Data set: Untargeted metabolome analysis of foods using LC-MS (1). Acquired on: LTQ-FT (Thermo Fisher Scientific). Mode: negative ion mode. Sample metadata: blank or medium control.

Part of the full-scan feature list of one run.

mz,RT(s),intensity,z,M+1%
347.244,6147,7.5e2,-,-
710.532,6150,1.8e3,-,-
345.265,6150,1.8e3,-,-
541.252,6150,1.7e3,-,-
868.451,6150,1.5e3,-,-
672.497,6150,1.4e3,-,-
299.263,6150,1.2e3,-,-
299.254,6150,1.2e3,-,-
695.460,6150,1.1e3,-,-
957.130,6150,1.0e3,-,-
373.242,6150,1.0e3,-,-
631.535,6152,2.0e3,-,-
719.570,6152,2.0e3,-,-
455.276,6152,1.7e3,-,-
299.255,6152,1.6e3,-,-
819.604,6152,1.5e3,1,79
329.252,6152,1.4e3,-,-
519.241,6152,1.2e3,-,-
694.539,6155,1.9e3,-,-
622.512,6155,1.6e3,-,-
753.503,6155,1.2e3,-,-
739.505,6155,1.2e3,-,-
509.280,6155,9.5e2,-,-
599.527,6157,1.9e3,-,-
735.564,6157,1.7e3,-,-
706.522,6157,1.5e3,-,-
775.521,6157,1.3e3,-,-
701.524,6157,1.3e3,-,-
440.188,6157,1.2e3,-,-
641.574,6157,1.1e3,-,-
598.317,6157,1.0e3,-,-
692.524,6157,9.3e2,-,-
733.585,6157,8.6e2,-,-
439.219,6157,8.3e2,-,-
781.553,6160,1.6e3,-,-
576.326,6160,1.5e3,-,-
825.523,6160,1.4e3,-,-
703.484,6160,1.4e3,-,-
479.324,6160,1.3e3,-,-
327.218,6160,1.3e3,-,-
475.329,6160,1.2e3,-,-
765.575,6160,1.2e3,-,-
537.348,6160,1.1e3,-,-
747.870,6160,1.0e3,-,-
709.476,6160,9.6e2,-,-
611.608,6163,1.4e3,-,-
419.266,6163,1.1e3,-,-
1019.821,6163,1.1e3,-,-
844.095,6163,9.4e2,-,-
734.460,6163,9.4e2,-,-
417.287,6163,7.6e2,-,-
555.314,6163,7.3e2,-,-
739.524,6165,1.6e3,-,-
514.242,6165,1.5e3,-,-
451.072,6165,1.2e3,-,-
552.189,6165,1.2e3,-,-
683.512,6165,1.0e3,-,-
470.243,6165,1.0e3,-,-
633.515,6165,9.9e2,-,-
752.566,6165,9.4e2,-,-
435.261,6165,8.8e2,-,-
779.537,6168,1.9e3,1,46
1265.988,6168,1.2e3,-,-
790.492,6168,1.0e3,-,-
453.261,6168,8.8e2,-,-
435.297,6168,8.7e2,-,-
502.212,6171,2.0e3,-,-
920.703,6171,1.9e3,-,-
448.301,6171,1.2e3,-,-
569.365,6171,1.2e3,-,-
368.291,6171,1.1e3,-,-
539.433,6171,8.2e2,-,-
449.313,6173,1.2e3,-,-
443.302,6173,1.1e3,-,-
450.226,6173,1.0e3,-,-
627.412,6173,8.9e2,-,-
571.350,6173,8.5e2,-,-
443.249,6173,8.1e2,-,-
747.528,6176,1.7e3,-,-
456.272,6176,9.1e2,-,-
369.302,6176,8.0e2,-,-
537.292,6176,7.4e2,-,-
639.361,6176,6.8e2,-,-
836.480,6179,1.8e3,-,-
721.130,6179,1.7e3,1,48
655.553,6179,1.7e3,-,-
826.451,6179,1.6e3,-,-
459.370,6179,1.4e3,-,-
751.560,6179,1.2e3,-,-
471.333,6179,1.1e3,-,-
702.544,6179,1.1e3,-,-
464.276,6179,1.1e3,-,-
657.282,6179,9.3e2,-,-
387.276,6179,7.2e2,-,-
748.149,6182,1.7e3,-,-
455.276,6182,1.7e3,-,-
344.271,6182,9.6e2,-,-
343.231,6182,7.6e2,-,-
599.381,6184,2.0e3,-,-
679.502,6184,1.9e3,-,-
